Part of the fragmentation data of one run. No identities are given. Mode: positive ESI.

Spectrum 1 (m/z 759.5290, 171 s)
295.1941,30; 369.2309,11; 387.2414,6;
429.2514,100; 607.4584,9; 625.4681,11;
699.5065,36; 759.5252,77

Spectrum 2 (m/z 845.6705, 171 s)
350.2581,57; 409.2214,8; 515.2568,6;
515.2838,4; 515.3959,100; 515.8957,5;
573.4096,5; 660.6038,6; 680.5339,23;
721.4877,47; 785.5056,6; 845.6719,8

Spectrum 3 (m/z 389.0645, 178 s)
116.9681,29; 134.9782,4; 195.0358,100;
371.0530,22; 389.0637,7

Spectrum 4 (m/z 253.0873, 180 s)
59.0625,41; 116.9680,77; 134.9770,6;
195.0358,100; 253.0872,10

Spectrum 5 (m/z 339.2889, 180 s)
57.0359,2; 57.0717,3; 83.0873,3;
85.0675,3; 97.1034,2; 98.9736,13;
100.1109,2; 114.9612,3; 116.9702,7;
135.1165,3; 149.1345,2; 158.9946,21;
180.9780,3; 195.0363,12; 197.0818,3;
219.0166,11; 219.0546,6; 256.9713,18;
265.2429,3; 279.0331,2; 309.3186,3;
339.2882,100

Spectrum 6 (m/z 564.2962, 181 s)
161.9629,4; 443.2232,64; 461.2329,13;
504.2761,100; 564.2942,35

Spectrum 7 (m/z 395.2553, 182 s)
88.0781,5; 149.0275,3; 195.0363,5;
196.1268,7; 201.0463,5; 201.0547,5;
232.9834,4; 274.9435,10; 321.2136,48;
334.9845,7; 335.2270,14; 377.3122,20;
378.3244,7; 395.2578,100

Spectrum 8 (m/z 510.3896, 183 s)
104.1080,10; 124.9995,2; 166.0647,2;
184.0741,12; 258.1068,1; 283.1853,1;
327.2927,1; 390.9742,2; 449.2377,25;
467.2445,1; 492.3447,1; 493.4124,4;
510.3872,100

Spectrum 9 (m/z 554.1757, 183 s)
207.0322,10; 223.0638,22; 266.9979,19;
281.0506,20; 297.0807,6; 355.0692,60;
371.0995,100; 537.1454,6; 554.1764,19

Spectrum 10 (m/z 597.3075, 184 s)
59.0631,15; 195.0307,3; 213.0067,1;
261.1322,3; 403.2065,1; 403.3674,1;
477.1580,1; 537.1860,2; 537.2236,7;
537.3086,2; 537.3593,2; 580.1710,2;
597.3057,100

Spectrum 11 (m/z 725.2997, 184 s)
116.9700,11; 195.0356,100; 725.3039,24

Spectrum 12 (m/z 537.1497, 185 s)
195.0351,9; 213.0067,10; 371.1007,14;
379.2855,4; 403.2083,26; 417.1552,8;
475.7814,5; 477.2480,100; 537.1424,9

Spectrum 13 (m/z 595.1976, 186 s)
59.0619,44; 195.0359,5; 238.9974,11;
323.2141,6; 401.1939,93; 441.1724,5;
449.2475,19; 510.2886,13; 510.3077,4;
535.1984,10; 535.2720,17; 595.2030,100

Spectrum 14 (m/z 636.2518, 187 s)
100.1130,34; 184.0734,3; 195.0422,2;
329.7359,3; 441.9810,12; 442.0087,3;
442.3649,3; 477.2586,3; 495.3752,7;
495.4111,2; 504.3315,2; 522.9475,10;
525.0336,5; 534.9759,4; 554.2479,3;
574.1685,2; 576.2095,2; 576.2638,10;
601.2234,2; 617.9895,7; 618.0046,6;
636.2499,100

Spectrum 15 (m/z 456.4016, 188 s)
83.0877,8; 100.1126,100; 232.9853,5;
321.2079,32; 322.2134,95; 339.2186,4;
340.2237,9; 344.9375,6; 395.2505,5;
396.2469,19; 421.2661,5; 456.4027,35

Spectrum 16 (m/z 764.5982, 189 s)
221.1745,22; 222.1853,4; 250.1757,19;
266.1749,23; 362.3022,10; 406.2894,4;
408.3071,100; 764.5873,30

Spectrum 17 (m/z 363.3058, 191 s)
81.0725,1; 253.2573,4; 254.2527,9;
272.2776,2; 289.2721,2; 328.2920,35;
345.2984,2; 346.3056,20; 363.3078,100

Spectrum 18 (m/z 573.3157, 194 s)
116.9706,7; 119.0830,8; 161.1316,20;
195.0346,51; 217.0168,95; 379.2799,15;
469.2401,7; 532.2294,50; 556.3096,15;
573.3130,100

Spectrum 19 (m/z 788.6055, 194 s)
184.0731,9; 309.2092,5; 310.2125,2;
383.2367,2; 383.2543,1; 384.2471,2;
401.2528,1; 402.2582,1; 443.2695,16;
444.2692,14; 504.2008,1; 504.2734,1;
603.5310,8; 636.4860,2; 654.5032,1;
668.5206,12; 669.5361,1; 728.4610,1;
728.4909,1; 728.5388,15; 771.5978,1;
788.6032,100

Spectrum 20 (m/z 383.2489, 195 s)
323.2232,100; 341.2339,11; 383.2509,18

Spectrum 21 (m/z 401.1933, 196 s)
81.0773,1; 85.0282,1; 149.0245,1;
240.2338,1; 289.0648,6; 289.0895,2;
296.3135,1; 301.1404,4; 311.3018,1;
323.2280,2; 338.3323,1; 340.3528,4;
341.0884,1; 341.3620,9; 341.3895,1;
365.3141,1; 383.2509,2; 383.3380,1;
401.1915,100

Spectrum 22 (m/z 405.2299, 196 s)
116.9674,5; 131.0688,10; 195.0346,12;
313.2050,4; 314.2808,13; 323.2153,3;
323.2323,23; 345.2053,12; 345.2233,8;
370.3122,11; 370.3520,3; 388.3029,1;
388.3245,13; 388.3446,1; 405.2294,100

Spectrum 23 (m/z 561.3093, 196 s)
217.0170,100; 367.2800,10; 561.3056,28

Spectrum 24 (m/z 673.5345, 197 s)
329.2419,100; 367.2806,15; 389.2611,6;
673.5296,54

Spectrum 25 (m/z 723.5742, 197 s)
367.2812,52; 379.2792,100

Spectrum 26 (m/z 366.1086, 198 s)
88.0778,6; 149.0208,24; 149.0318,24;
195.0372,19; 201.0480,9; 279.0817,100;
349.1650,12

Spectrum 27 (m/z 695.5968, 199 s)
217.0164,14; 350.3027,17; 351.3055,100;
411.0486,26; 695.5946,26

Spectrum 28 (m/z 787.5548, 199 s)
309.2093,24; 383.2457,14; 401.2541,9;
443.2663,97; 635.4924,9; 653.5026,8;
667.5168,40; 727.5019,5; 727.5419,38;
787.5549,100

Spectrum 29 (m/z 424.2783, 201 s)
149.0231,5; 237.1489,15; 239.1514,12;
252.1379,4; 323.2254,100; 341.2367,12;
383.2385,11; 383.2552,5; 407.3369,15;
424.2795,36

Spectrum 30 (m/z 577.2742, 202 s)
119.0817,6; 120.0853,9; 195.0340,14;
217.0174,14; 232.9867,24; 325.0292,4;
473.0099,11; 481.2173,9; 503.2268,5;
517.2490,100; 532.2854,7; 536.2147,5;
577.2679,6

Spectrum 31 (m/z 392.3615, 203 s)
59.0624,100; 100.1095,5; 113.0592,15;
149.0228,45; 150.0251,11; 167.0396,7;
204.1963,10; 234.2021,12; 250.2000,4;
271.9432,11; 293.1036,10; 375.2083,11;
392.3610,77

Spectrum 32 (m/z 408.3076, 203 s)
81.0201,16; 94.0271,5; 136.0778,5;
149.0225,12; 150.0895,10; 164.1040,6;
167.0338,4; 178.1199,10; 192.1372,6;
206.1527,13; 220.1660,9; 221.1736,84;
222.1802,5; 248.1602,5; 250.1782,100;
266.1737,29; 362.2990,15; 391.2877,5;
408.3083,47

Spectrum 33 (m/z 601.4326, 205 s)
59.0655,15; 120.0906,4; 132.0499,2;
294.2840,3; 336.2903,2; 413.3181,32;
413.3405,2; 479.3137,6; 481.2067,18;
525.3794,26; 539.1862,19; 541.2380,4;
541.2660,7; 543.3751,7; 565.2877,4;
601.4291,100

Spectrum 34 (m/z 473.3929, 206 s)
59.0626,23; 88.0769,76; 116.9677,15;
195.0365,100; 237.0821,36; 244.1913,9;
279.0919,50; 353.0348,5; 353.1408,5;
353.2368,8; 413.2617,18; 473.3962,63

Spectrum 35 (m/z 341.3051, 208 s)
57.0726,2; 57.0811,2; 59.0618,25;
79.0568,2; 85.1005,2; 91.0533,2;
152.0635,9; 153.0671,6; 161.8495,2;
165.0655,7; 166.0737,2; 168.0553,3;
175.0162,3; 182.0706,4; 228.0933,8;
229.0362,12; 247.0520,4; 251.0432,4;
259.0547,12; 296.2967,8; 306.1852,9;
341.3019,100

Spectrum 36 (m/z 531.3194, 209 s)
119.0848,100; 133.0638,18; 187.0273,26;
195.0332,6; 205.0362,12; 263.1310,11;
279.0905,5; 307.1100,10; 312.2606,7;
323.2162,19; 397.2130,11; 411.1526,6;
411.1743,10; 411.1955,15; 415.2721,38;
471.1818,6; 471.2751,12; 471.2975,65;
531.3152,76

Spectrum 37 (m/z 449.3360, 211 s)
59.0626,80; 130.0558,4; 195.0371,22;
272.9763,5; 367.2893,6; 414.3149,10;
414.3363,23; 432.3386,43; 449.3362,100

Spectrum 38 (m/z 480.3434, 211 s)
88.0746,2; 207.0387,2; 223.0668,8;
265.0195,2; 267.0003,6; 280.1913,6;
281.0517,8; 297.0733,2; 308.3289,16;
308.3499,5; 326.3501,9; 331.2439,2;
339.2903,26; 371.0945,3; 371.1116,2;
372.9668,3; 406.3018,2; 436.2629,3;
451.2950,14; 462.3448,6; 463.1088,2;
480.3411,100

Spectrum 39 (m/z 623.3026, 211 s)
59.0626,14; 195.0460,2; 217.0223,2;
261.1246,2; 561.2947,4; 587.2167,2;
623.2985,100

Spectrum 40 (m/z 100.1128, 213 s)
53.0409,5; 55.0570,100; 83.0868,75;
100.1131,57

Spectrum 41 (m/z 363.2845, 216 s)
55.0192,3; 59.0654,6; 98.9758,3;
116.9674,13; 195.0344,30; 328.2841,2;
344.9468,4; 363.2878,100

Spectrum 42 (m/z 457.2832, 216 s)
323.2242,100; 341.2354,8; 397.2582,11;
457.2820,81

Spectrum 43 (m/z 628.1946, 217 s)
223.0628,22; 241.0754,4; 266.9974,22;
281.0487,28; 297.0852,8; 341.0168,16;
355.0692,89; 371.1015,100; 429.0842,5;
429.1045,5; 445.1213,32; 474.2149,5;
504.2136,5; 587.2284,5; 593.1546,7;
628.1930,46

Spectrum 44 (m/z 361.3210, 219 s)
71.0877,9; 116.9681,6; 163.0806,9;
164.0807,5; 195.0404,10; 240.9859,18;
269.2730,14; 269.2851,5; 287.2898,10;
343.3087,100; 344.3189,8

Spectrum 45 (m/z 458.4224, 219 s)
83.0884,5; 100.1128,63; 323.2264,27;
324.2295,100; 342.2419,5; 397.2842,4;
398.2593,12

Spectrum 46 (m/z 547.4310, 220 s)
59.0635,59; 382.3023,14; 427.0086,100;
453.3083,31; 487.0199,32; 511.3558,32

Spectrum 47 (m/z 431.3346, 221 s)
112.9335,5; 116.9667,17; 134.9778,6;
195.0347,92; 237.0822,100; 340.2987,21;
341.3052,33; 413.3227,71; 431.3329,58

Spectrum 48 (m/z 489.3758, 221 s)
145.9782,46; 181.9523,97; 341.3064,18;
359.3113,82; 398.2643,38; 448.2032,100;
448.2169,39; 448.2254,20

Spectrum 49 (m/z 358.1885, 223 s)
165.0683,8; 182.0699,11; 228.0940,5;
341.0931,100

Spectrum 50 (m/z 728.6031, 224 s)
237.1705,18; 339.2832,40; 370.3013,85;
390.2747,10; 399.2921,28; 549.3430,7;
549.4585,100; 549.4962,7; 549.9601,12;
710.5736,13; 711.5916,8

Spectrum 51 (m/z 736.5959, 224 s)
245.1570,5; 267.2673,7; 268.2706,9;
323.2248,6; 341.3028,33; 342.3069,45;
343.3105,26; 359.3147,45; 360.3177,73;
361.3199,42; 376.3399,28; 377.3452,35;
378.2887,100; 378.3467,29; 415.2727,6;
557.4421,91; 557.9443,4; 736.5954,9

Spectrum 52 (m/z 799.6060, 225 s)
175.0458,9; 307.2477,8; 399.2919,13;
440.9725,19; 441.3048,100; 647.5366,7;
665.5431,16; 665.5692,6; 721.5761,4;
739.5881,75; 799.6082,73

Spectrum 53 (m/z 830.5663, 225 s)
338.1999,14; 341.2990,7; 412.2384,9;
454.2420,12; 472.2625,49; 678.4974,14;
696.5014,13; 696.5284,5; 697.5115,7;
752.5290,20; 770.5439,100; 830.5626,41

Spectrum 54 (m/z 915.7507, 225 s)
378.2868,41; 557.4413,100; 736.5930,28

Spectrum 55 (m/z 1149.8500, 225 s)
663.5210,5; 681.5295,5; 755.5677,19;
791.5436,100; 1149.8438,10

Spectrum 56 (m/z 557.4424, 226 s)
223.0488,5; 245.1587,9; 323.2243,26;
378.2882,100; 415.2709,12; 557.4410,87

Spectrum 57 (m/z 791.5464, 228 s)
323.2248,20; 341.2349,2; 397.2605,11;
415.2710,10; 433.2368,9; 489.3063,2;
606.5477,3; 663.5170,17; 681.5288,23;
755.5655,31; 791.5423,100

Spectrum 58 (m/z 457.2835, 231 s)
323.2242,100; 341.2351,10; 397.2596,10;
457.2804,89

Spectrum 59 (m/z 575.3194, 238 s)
217.0177,100; 381.2969,11; 457.2799,4;
575.3260,35

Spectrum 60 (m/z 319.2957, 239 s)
59.0639,18; 67.0544,19; 67.0691,38;
81.0737,14; 95.0808,8; 95.0893,57;
107.0951,32; 109.0984,16; 109.1068,16;
123.1208,65; 125.1039,78; 220.1779,35;
258.9881,25; 259.0544,100

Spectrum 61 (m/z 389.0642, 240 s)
116.9687,32; 195.0363,100; 371.0556,17;
389.0674,6

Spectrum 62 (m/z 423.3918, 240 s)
88.0777,100; 116.9680,9; 149.0251,24;
164.9700,5; 198.9557,14; 214.9911,12;
259.0244,13; 302.9702,10; 328.0366,11;
360.3241,11; 365.3129,8

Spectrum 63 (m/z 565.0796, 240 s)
195.0355,23; 311.0023,5; 329.0061,15;
353.0448,6; 371.0531,100

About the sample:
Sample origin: Mus musculus
This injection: strain: BTBR; genotype: wild type; treatment: control diet; method: QTOF positive mode; material: sciatic nerve; time: 36 weeks of age
Dataset: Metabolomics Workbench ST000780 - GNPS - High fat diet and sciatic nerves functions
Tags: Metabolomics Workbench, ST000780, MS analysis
